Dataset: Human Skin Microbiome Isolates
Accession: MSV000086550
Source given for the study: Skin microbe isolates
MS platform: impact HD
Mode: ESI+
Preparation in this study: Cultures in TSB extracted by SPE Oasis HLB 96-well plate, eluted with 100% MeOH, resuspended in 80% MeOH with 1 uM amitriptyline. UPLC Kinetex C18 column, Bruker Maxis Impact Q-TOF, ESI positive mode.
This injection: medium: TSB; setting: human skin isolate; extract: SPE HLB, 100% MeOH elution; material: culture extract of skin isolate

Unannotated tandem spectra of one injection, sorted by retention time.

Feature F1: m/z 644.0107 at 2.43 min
70.0320 53
86.0293 51
115.0597 50
127.0614 53
129.0773 50
143.0574 42
155.0592 98
171.0550 94
189.0675 52
474.1996 100

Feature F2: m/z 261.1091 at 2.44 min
98.9463 17
103.0258 14
110.0439 11
116.9586 7
120.0546 100
160.0901 11
170.0478 28
170.0743 7
187.1031 12
215.1008 7

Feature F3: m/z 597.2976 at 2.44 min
70.0323 36
115.0595 36
127.0611 100
129.0771 31
155.0588 95
171.0555 56
189.0673 69
226.1022 32
268.1159 29
597.3015 34

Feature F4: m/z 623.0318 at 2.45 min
331.9435 14
393.9634 24
413.9703 15
415.9664 15
455.9825 20
475.9891 23
477.9846 38
540.0037 100
558.0148 31
623.0312 84

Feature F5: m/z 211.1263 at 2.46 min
70.0316 58
98.0313 32
114.0638 29
120.0540 26
122.9975 21
138.1023 57
154.0511 100
155.1344 15
183.1287 41
211.1256 70

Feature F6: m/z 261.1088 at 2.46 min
86.0293 12
98.9469 12
103.0249 10
110.0441 7
120.0546 100
130.9770 10
160.0903 15
170.0480 23
170.0747 10
187.1034 10

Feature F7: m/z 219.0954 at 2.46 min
91.0235 8
98.9460 15
103.0254 23
113.0068 9
116.9595 6
120.0542 100
121.0586 6
128.0321 10
129.0439 6
146.0731 18

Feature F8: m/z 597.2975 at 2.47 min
86.0292 39
115.0594 38
127.0609 100
129.0765 54
143.0582 47
143.0934 42
155.0593 97
171.0550 95
189.0671 67
226.1005 39

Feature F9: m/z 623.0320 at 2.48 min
331.9447 13
393.9638 25
413.9719 17
415.9662 14
455.9826 21
475.9894 22
477.9861 39
540.0038 100
558.0154 32
623.0314 76

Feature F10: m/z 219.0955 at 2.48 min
91.0239 9
98.9461 16
103.0263 21
113.0068 12
116.9583 8
120.0545 100
121.0577 5
128.0327 13
146.0730 19
174.0718 4

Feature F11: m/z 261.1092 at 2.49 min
86.0287 11
91.0222 9
98.9462 23
103.0255 13
110.0433 15
116.9587 14
120.0541 100
160.0901 9
170.0475 13
170.0755 10

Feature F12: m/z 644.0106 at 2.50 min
70.0314 65
86.0287 44
115.0595 39
127.0614 68
129.0766 61
143.0582 48
155.0589 81
171.0550 100
189.0674 66
226.1033 40

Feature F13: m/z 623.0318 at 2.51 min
331.9437 12
393.9635 23
413.9703 16
415.9669 14
455.9823 20
475.9899 25
477.9851 42
540.0038 100
558.0147 31
623.0313 84

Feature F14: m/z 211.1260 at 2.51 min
70.0323 51
86.0657 20
98.0311 22
114.0640 31
122.9969 22
138.1031 52
154.0512 100
183.1290 20
185.0531 13
211.1272 59

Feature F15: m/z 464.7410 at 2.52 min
70.0319 43
86.0288 54
120.0544 38
127.0618 41
129.0764 94
143.0583 60
147.0538 44
155.0598 66
171.0555 100
189.0675 39

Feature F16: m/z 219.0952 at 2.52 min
91.0235 9
98.9465 24
103.0251 29
113.0066 12
116.9583 5
120.0546 100
121.0578 5
128.0324 10
129.0427 8
146.0727 24

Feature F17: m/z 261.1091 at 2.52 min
86.0300 16
98.9467 18
103.0262 13
107.0208 25
114.0273 15
120.0541 100
136.0506 31
170.0478 56
170.0741 11
261.1084 11

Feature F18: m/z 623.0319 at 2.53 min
331.9447 13
393.9633 25
413.9703 16
415.9665 15
455.9822 21
475.9896 25
477.9850 40
540.0039 100
558.0156 33
623.0319 82

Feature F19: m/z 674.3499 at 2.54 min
147.0531 11
155.0586 7
171.0551 6
189.0681 6
233.1128 13
244.1143 100
245.1167 14
261.1096 7
504.2410 19
505.2445 6

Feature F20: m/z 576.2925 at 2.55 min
86.0294 44
120.0537 46
127.0616 57
129.0771 77
155.0588 54
171.0555 98
187.0519 47
189.0675 44
242.0979 52
358.6906 100

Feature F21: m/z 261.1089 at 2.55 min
86.0294 13
98.9460 15
103.0256 13
107.0214 19
114.0274 16
120.0542 100
136.0505 21
170.0473 49
190.1032 11
261.1098 9

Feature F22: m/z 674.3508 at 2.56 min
70.0318 7
127.0607 6
147.0529 13
155.0583 6
171.0559 7
233.1126 13
244.1142 100
245.1164 13
261.1104 7
504.2418 15

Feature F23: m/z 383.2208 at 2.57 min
70.0320 13
84.0489 6
86.0655 7
116.0436 8
127.0611 99
128.0636 9
129.0767 6
155.0588 100
156.0619 8
240.1553 5

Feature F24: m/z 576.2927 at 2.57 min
86.0293 52
86.0655 49
127.0608 46
129.0768 61
143.0579 44
155.0595 61
159.0546 43
171.0550 100
189.0677 54
358.6920 86

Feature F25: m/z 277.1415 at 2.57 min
91.0237 10
107.0212 59
114.0633 6
119.0228 16
121.0387 7
136.0511 100
137.0546 6
148.0525 6
171.0914 16
204.1202 17

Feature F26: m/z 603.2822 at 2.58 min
70.0316 42
127.0617 37
129.0769 57
143.0577 32
147.0526 39
155.0591 50
171.0550 100
183.1294 91
211.1261 37
357.2042 52

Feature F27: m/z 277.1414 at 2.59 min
91.0240 14
107.0209 61
108.0248 6
119.0229 22
121.0379 8
136.0509 100
137.0540 10
148.0525 6
171.0918 15
204.1192 16

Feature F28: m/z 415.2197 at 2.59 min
70.0318 40
116.0435 100
129.0771 50
136.0509 26
169.1124 34
197.1096 27
226.1389 56
227.0860 56
279.1635 25
389.2111 45

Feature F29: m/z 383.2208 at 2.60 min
70.0315 18
86.0652 8
110.0432 10
116.0435 9
120.0550 8
127.0610 100
129.0768 11
155.0590 97
156.0598 9
171.0550 8

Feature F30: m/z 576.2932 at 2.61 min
86.0291 47
120.0550 41
127.0609 55
129.0767 92
143.0578 37
155.0592 58
171.0555 100
189.0676 54
242.0990 37
358.6923 37

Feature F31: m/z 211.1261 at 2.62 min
70.0316 40
86.0656 25
98.0307 26
114.0636 13
138.1028 42
153.0430 18
154.0506 100
155.1316 14
183.1284 30
211.1261 44

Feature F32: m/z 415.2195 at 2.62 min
70.0320 39
116.0438 100
129.0772 60
136.0511 27
169.1128 35
226.1380 48
227.0861 52
279.1631 24
326.1619 20
389.2103 44

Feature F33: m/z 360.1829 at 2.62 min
70.0316 64
86.0659 14
110.0433 18
116.0436 56
120.0541 100
155.0603 14
169.0533 17
217.1164 94
218.1197 16
263.1250 22

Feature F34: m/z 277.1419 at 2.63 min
70.0318 100
84.0131 55
86.0655 30
107.0209 90
120.0547 30
130.0249 64
136.0514 89
169.1112 48
183.1292 58
211.1269 65

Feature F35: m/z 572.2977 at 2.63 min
70.0313 33
86.0292 34
86.0653 37
127.0611 42
129.0768 100
155.0590 53
159.0542 34
171.0553 77
189.0679 38
242.0978 39

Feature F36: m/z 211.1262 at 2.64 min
70.0317 34
86.0654 23
98.0305 26
114.0641 14
138.1033 46
153.0428 16
154.0508 100
155.1318 15
183.1289 25
211.1259 40

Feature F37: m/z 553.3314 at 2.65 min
70.0316 12
127.0614 10
129.0765 9
147.0533 20
155.0590 14
171.0548 10
183.1293 20
211.1268 27
244.1140 100
245.1165 16

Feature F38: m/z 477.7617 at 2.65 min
70.0319 31
86.0653 89
127.0609 52
129.0774 100
133.0359 81
143.0944 34
155.0589 42
157.1106 97
171.0557 46
171.0912 30

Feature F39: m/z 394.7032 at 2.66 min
84.0133 40
86.0656 80
102.0261 64
132.0766 63
197.1095 51
241.1144 86
243.1181 62
269.1109 47
286.1395 94
371.2333 100

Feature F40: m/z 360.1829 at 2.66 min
70.0322 54
84.0495 14
110.0434 19
116.0442 44
120.0540 96
129.0766 19
169.0545 19
217.1164 100
218.1217 14
263.1255 17

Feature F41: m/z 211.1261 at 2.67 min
70.0316 68
86.0655 21
98.0307 27
114.0638 28
138.1034 73
153.0433 16
154.0508 100
155.1317 12
183.1295 43
211.1262 78

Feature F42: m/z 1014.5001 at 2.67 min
245.0807 7
358.1717 5
613.2654 6
646.3228 14
726.3514 9
882.4397 8
950.5012 12
951.5045 6
997.4725 6
1014.4973 100

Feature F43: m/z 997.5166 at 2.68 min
314.1598 23
363.1704 11
446.2107 11
474.2052 52
475.2090 16
524.3054 9
656.3522 19
684.3471 84
685.3508 31
997.5167 100

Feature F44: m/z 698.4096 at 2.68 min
127.0608 40
155.0588 52
171.0554 50
183.1295 49
189.0669 40
211.1263 61
217.1007 67
312.1811 100
318.1539 40
528.3002 49

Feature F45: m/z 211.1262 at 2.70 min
70.0317 86
72.0107 19
98.0304 28
114.0640 53
138.1034 75
153.0427 13
154.0510 79
166.1007 16
183.1289 31
211.1266 100

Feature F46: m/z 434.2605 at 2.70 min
70.0315 19
129.0762 25
147.0530 40
169.1122 17
216.1169 18
227.0869 12
244.1137 100
245.1171 16
315.1904 17
428.2597 21

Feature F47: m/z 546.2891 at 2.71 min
70.0317 17
127.0610 16
136.0515 15
143.0939 16
155.0590 15
171.0552 17
233.1122 100
261.1093 47
279.1204 18
376.1778 16

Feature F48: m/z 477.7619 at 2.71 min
70.0318 11
155.0589 80
183.1290 66
211.1266 19
240.1553 19
252.1198 40
268.1517 16
337.2133 100
338.2162 13
365.2095 56

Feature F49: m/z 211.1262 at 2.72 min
70.0318 68
72.0116 13
98.0308 53
114.0642 53
138.1031 88
153.0432 11
154.0509 57
155.1319 10
183.1290 36
211.1261 100

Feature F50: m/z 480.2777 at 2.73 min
70.0317 13
127.0610 18
155.0589 100
156.0619 10
183.1291 60
240.1550 19
252.1194 25
337.2134 48
338.2166 13
365.2095 17

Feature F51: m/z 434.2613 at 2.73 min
70.0319 28
84.0496 19
86.0649 23
120.0540 38
129.0769 70
147.0532 38
216.1179 20
244.1138 100
245.1153 19
297.1805 18

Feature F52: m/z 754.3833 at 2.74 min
115.0598 30
127.0607 39
129.0771 39
155.0586 63
171.0558 83
189.0681 100
226.1004 33
268.1153 31
463.2266 46
754.3806 86

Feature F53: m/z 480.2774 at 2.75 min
70.0316 17
86.0653 15
127.0612 24
129.0773 16
155.0588 100
183.1290 60
240.1550 17
252.1198 19
337.2136 35
338.2164 11

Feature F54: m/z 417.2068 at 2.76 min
70.0320 15
116.0436 14
120.0544 21
127.0610 100
128.0646 10
155.0589 94
156.0610 9
211.1263 30
217.1171 6
302.1562 9

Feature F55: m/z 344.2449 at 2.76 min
70.0329 5
84.0494 6
86.0658 100
87.0675 6
110.0446 11
120.0543 8
129.0761 7
136.0504 5
199.1621 31
231.1547 13

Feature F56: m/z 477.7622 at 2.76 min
70.0318 31
86.0654 46
129.0763 51
133.0355 37
155.0591 100
157.1110 40
183.1293 73
252.1202 37
337.2133 76
365.2087 47

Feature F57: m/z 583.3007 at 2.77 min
70.0313 50
86.0293 66
86.0650 53
120.0542 45
127.0609 55
129.0763 88
155.0591 89
171.0554 100
189.0678 60
226.1017 47

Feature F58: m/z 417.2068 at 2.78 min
70.0315 17
86.0286 7
116.0436 13
120.0544 22
127.0609 100
128.0640 10
155.0587 96
156.0614 8
171.0549 8
302.1553 9

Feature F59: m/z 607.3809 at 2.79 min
155.0586 9
169.1125 37
197.1098 73
198.1130 12
213.1057 100
214.1084 13
296.1843 87
297.1884 20
367.2612 12
395.2581 24

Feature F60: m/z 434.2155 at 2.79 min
70.0320 33
84.0493 18
110.0436 66
120.0545 28
129.0769 74
176.0972 14
251.1344 18
263.1250 100
264.1287 18
434.2173 14

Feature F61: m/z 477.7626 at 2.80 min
70.0318 44
86.0655 94
120.0546 36
129.0771 62
133.0355 77
155.0588 29
157.1114 100
171.0557 31
171.0924 30
226.1387 30

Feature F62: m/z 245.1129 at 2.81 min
70.0317 15
98.0304 5
103.0257 7
120.0545 52
153.0430 13
154.0509 100
155.0537 6
172.0909 20
217.1159 7
245.1123 7

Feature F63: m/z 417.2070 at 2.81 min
70.0319 22
86.0648 6
110.0437 7
116.0431 15
120.0544 25
127.0611 93
128.0631 11
155.0588 100
156.0614 10
274.1421 6

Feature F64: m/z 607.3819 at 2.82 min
70.0315 16
155.0585 21
169.1126 47
171.0553 26
197.1102 88
198.1125 17
213.1057 100
296.1855 82
297.1878 21
395.2572 27

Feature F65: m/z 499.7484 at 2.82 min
70.0314 49
86.0656 51
129.0771 97
133.0355 100
171.0555 54
189.0675 45
240.1186 46
447.6992 93
467.2247 89
498.2235 68

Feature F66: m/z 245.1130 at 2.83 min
70.0319 17
98.0306 5
103.0259 6
120.0543 45
153.0430 13
154.0510 100
155.0545 6
172.0912 17
217.1156 6
245.1126 8

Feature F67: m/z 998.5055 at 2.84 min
155.0595 16
171.0553 19
189.0681 25
314.1598 29
474.2053 48
656.3553 16
684.3494 66
685.3502 23
710.3545 16
998.5094 100

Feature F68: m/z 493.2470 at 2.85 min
70.0315 26
84.0496 16
116.0441 35
120.0545 19
129.0772 24
136.0514 32
169.1127 18
227.0856 19
229.1385 100
235.1294 13

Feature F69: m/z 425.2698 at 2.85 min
70.0315 57
86.0652 40
120.0555 48
129.0763 45
136.0502 40
155.0584 41
169.1119 100
183.1287 89
197.1113 47
211.1263 73

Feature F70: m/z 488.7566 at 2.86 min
70.0317 27
116.0437 100
120.0544 55
129.0769 24
136.0512 33
226.1385 41
227.0862 72
229.1385 90
326.1610 21
373.2153 21

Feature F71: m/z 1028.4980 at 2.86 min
183.1294 12
212.0849 32
309.1455 12
422.2337 24
502.2473 100
503.2523 24
713.3497 83
714.3509 31
737.3856 22
1028.4954 73

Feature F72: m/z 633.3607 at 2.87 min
86.0656 51
129.0765 49
171.0548 73
183.1290 100
189.0679 67
211.1263 94
292.1165 63
293.1031 56
310.1286 50
633.3583 60

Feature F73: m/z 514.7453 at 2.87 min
70.0320 64
86.0654 88
120.0538 68
129.0768 93
148.0369 53
155.0592 55
171.0546 81
183.1283 58
189.0670 47
212.0847 100

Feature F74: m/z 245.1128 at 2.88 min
70.0312 13
98.0311 15
103.0255 9
120.0543 75
153.0432 14
154.0509 100
155.0545 8
172.0912 21
217.1170 6
245.1140 14

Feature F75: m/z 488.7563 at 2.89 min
70.0316 38
116.0436 90
120.0543 54
129.0765 29
136.0511 32
226.1384 37
227.0860 62
229.1383 100
244.1144 55
245.1137 49

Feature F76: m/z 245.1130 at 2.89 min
70.0316 13
98.0307 26
103.0256 10
120.0543 89
121.0574 6
153.0429 13
154.0510 100
172.0910 17
217.1158 6
245.1129 9

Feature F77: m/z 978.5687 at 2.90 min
244.1145 44
245.1166 6
426.2300 8
440.2453 25
539.3176 16
707.4465 6
735.4427 29
736.4460 11
976.5302 8
978.5685 100

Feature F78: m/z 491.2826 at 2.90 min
70.0315 24
116.0436 45
120.0542 54
129.0772 28
136.0514 21
169.1128 17
226.1381 25
227.0862 27
229.1385 17
245.1134 100

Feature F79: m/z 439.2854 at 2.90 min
70.0316 16
86.0655 8
98.0308 8
126.0298 9
183.1292 25
211.1269 14
229.1384 100
230.1413 16
326.1968 74
327.2005 12

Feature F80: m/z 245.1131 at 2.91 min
70.0317 18
98.0308 25
103.0257 12
120.0543 95
121.0578 6
153.0427 14
154.0510 100
172.0910 18
217.1165 6
245.1134 7

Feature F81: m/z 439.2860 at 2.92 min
70.0317 21
86.0655 10
98.0306 8
126.0290 10
183.1293 23
211.1261 15
229.1384 100
230.1412 17
326.1971 65
327.2007 15

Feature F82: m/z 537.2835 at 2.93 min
70.0319 41
116.0437 73
129.0768 34
169.1121 32
217.1160 100
226.1386 56
227.0860 67
245.1130 43
326.1606 37
389.2103 30

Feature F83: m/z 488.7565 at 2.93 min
70.0316 24
116.0437 31
120.0546 21
129.0771 20
169.1121 100
197.1098 28
226.1388 20
227.0867 23
245.1136 56
428.2554 75

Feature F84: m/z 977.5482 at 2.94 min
155.0591 2
169.1119 2
171.0559 3
175.0986 2
189.0679 2
354.2053 2
411.2291 4
437.1987 2
737.4701 2
977.5469 100

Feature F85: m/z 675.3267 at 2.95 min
116.0438 74
185.0719 24
196.0417 83
213.0696 28
217.1166 36
226.1387 49
227.0862 100
259.0605 43
277.0718 69
633.3395 25

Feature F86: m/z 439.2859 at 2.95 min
70.0316 26
86.0654 14
126.0292 10
129.0772 15
183.1291 34
211.1264 20
229.1382 100
230.1417 16
326.1967 64
327.1987 17

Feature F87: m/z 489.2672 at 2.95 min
70.0317 46
116.0439 64
120.0540 39
129.0766 63
136.0517 34
169.1126 70
226.1383 56
227.0865 34
263.1255 100
389.2102 38

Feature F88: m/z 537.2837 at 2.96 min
70.0313 42
86.0287 41
86.0657 40
116.0438 73
129.0761 56
171.0558 85
217.1175 48
226.1383 42
227.0864 52
302.1591 100

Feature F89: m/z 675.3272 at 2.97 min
86.0658 53
116.0439 90
129.0775 50
171.0551 70
189.0681 61
196.0418 86
217.1163 49
226.1384 61
227.0868 100
277.0726 67

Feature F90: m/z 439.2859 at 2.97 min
70.0319 24
86.0660 16
120.0541 14
129.0771 19
183.1290 50
211.1259 37
229.1378 100
230.1411 19
326.1963 52
327.2007 12

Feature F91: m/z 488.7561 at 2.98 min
70.0310 42
116.0436 64
120.0545 49
129.0768 80
136.0508 32
169.1119 47
226.1393 48
227.0871 39
263.1253 100
389.2091 43

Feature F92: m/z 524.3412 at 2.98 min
70.0318 10
116.0438 14
169.1123 100
170.1154 13
185.1452 24
197.1099 64
198.1120 10
213.1423 24
310.2009 15
312.1806 13

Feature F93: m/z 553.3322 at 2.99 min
70.0318 13
86.0657 10
120.0544 8
129.0771 10
200.1209 29
228.1190 8
229.1384 96
230.1417 15
326.1968 100
327.2001 24

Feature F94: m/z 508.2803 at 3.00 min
120.0543 34
136.0511 97
155.0593 47
183.1292 41
217.1162 88
233.1123 39
244.1500 100
261.1090 37
337.2144 83
365.2097 52

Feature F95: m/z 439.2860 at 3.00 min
70.0318 24
86.0658 16
116.0435 18
183.1291 100
184.1317 14
211.1264 83
212.1295 14
229.1386 65
324.2171 10
326.1970 25

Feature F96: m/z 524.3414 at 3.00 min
70.0315 23
116.0438 21
120.0537 22
129.0770 17
136.0513 22
169.1124 100
197.1092 57
213.1420 23
217.1158 18
233.1134 16

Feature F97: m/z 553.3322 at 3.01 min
70.0316 13
86.0650 12
120.0547 13
129.0770 14
171.0558 10
200.1210 18
229.1389 84
230.1397 10
326.1966 100
327.2000 23

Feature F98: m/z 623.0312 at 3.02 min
331.9442 13
393.9639 24
413.9704 17
415.9666 13
455.9830 21
475.9896 23
477.9846 38
540.0042 100
558.0140 30
623.0317 87

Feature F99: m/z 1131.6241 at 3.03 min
86.0650 1
155.0598 1
171.0554 1
189.0665 2
213.1055 2
244.1148 1
286.1266 1
508.2792 1
891.5463 1
1131.6233 100

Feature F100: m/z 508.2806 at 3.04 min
70.0318 24
120.0543 31
129.0778 25
136.0517 55
183.1292 23
217.1163 26
229.1383 100
230.1415 22
244.1502 33
337.2138 34

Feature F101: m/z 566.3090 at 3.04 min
86.0655 18
129.0764 23
155.0588 21
169.1124 100
197.1089 29
302.1603 27
338.1247 38
409.2016 24
437.1974 23
525.3113 23

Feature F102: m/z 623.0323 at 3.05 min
331.9435 14
393.9634 23
413.9713 15
415.9672 13
455.9825 21
475.9893 22
477.9858 37
540.0038 100
558.0149 33
623.0320 83

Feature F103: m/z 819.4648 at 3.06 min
169.1119 12
213.1059 100
214.1076 15
381.2065 20
409.2015 55
410.2042 13
480.2758 13
508.2725 53
509.2757 19
607.3439 19

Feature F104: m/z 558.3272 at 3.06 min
70.0316 11
126.0291 7
129.0767 5
171.1289 8
195.0937 6
199.1251 4
263.1254 100
264.1285 20
360.1830 96
361.1864 26

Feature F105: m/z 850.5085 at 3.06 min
70.0312 22
129.0765 29
171.0559 48
189.0683 26
197.1104 31
244.1145 26
426.2293 29
539.3152 60
735.4374 32
850.5083 100

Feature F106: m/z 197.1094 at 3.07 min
70.0316 58
72.0474 17
98.0302 31
98.9461 15
124.0861 68
141.1145 25
153.0420 15
154.0509 100
169.1108 27
197.1097 41

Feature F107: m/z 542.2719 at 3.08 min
70.0319 30
120.0538 16
129.0768 23
136.0521 16
169.1121 37
197.1098 16
217.1171 13
226.1386 20
263.1248 100
264.1285 18

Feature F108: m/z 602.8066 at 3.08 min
104.0248 32
116.0436 94
120.0543 42
136.0516 30
217.1169 45
226.1385 55
227.0867 100
245.1124 29
263.1248 36
376.1602 43

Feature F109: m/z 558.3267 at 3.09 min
70.0320 11
86.0660 6
129.0767 7
136.0511 8
171.1275 6
195.0940 7
263.1250 100
264.1283 18
360.1832 85
361.1859 21

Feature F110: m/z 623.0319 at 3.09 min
331.9445 12
393.9641 23
413.9713 15
415.9662 15
455.9829 20
475.9894 22
477.9852 38
540.0040 100
558.0143 34
623.0317 91

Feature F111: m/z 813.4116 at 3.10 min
70.0319 29
129.0768 33
155.0594 38
171.0556 48
189.0681 37
213.1059 23
229.1393 27
263.1254 100
641.3845 25
813.4126 64

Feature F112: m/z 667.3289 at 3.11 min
116.0435 88
167.0596 27
185.0723 54
217.1166 81
226.1391 58
227.0863 100
233.0795 73
245.1118 45
261.0757 25
537.2833 27

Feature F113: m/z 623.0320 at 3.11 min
331.9445 11
393.9636 21
413.9705 13
415.9662 13
455.9818 20
475.9899 21
477.9856 37
540.0043 100
558.0159 30
623.0317 87

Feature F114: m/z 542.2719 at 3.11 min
70.0320 30
84.0500 19
120.0541 22
129.0770 32
136.0510 27
169.1119 35
197.1098 21
226.1380 26
263.1246 100
264.1281 20

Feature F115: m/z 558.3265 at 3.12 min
70.0314 19
110.0438 9
120.0538 21
129.0773 15
136.0505 14
155.0584 10
263.1250 100
264.1282 21
360.1830 84
361.1854 27

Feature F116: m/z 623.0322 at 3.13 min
331.9443 14
393.9632 24
413.9712 16
415.9658 15
455.9826 21
475.9894 24
477.9855 39
540.0038 100
558.0145 32
623.0317 81

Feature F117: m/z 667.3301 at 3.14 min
116.0437 85
120.0551 42
129.0763 41
185.0726 41
217.1167 81
226.1395 55
227.0863 100
233.0788 49
245.1124 50
263.1261 44

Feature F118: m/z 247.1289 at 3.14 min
91.0239 6
103.0251 13
105.0405 9
113.0074 22
120.0542 100
121.0580 8
156.0673 8
157.0802 5
174.1064 65
175.1104 7
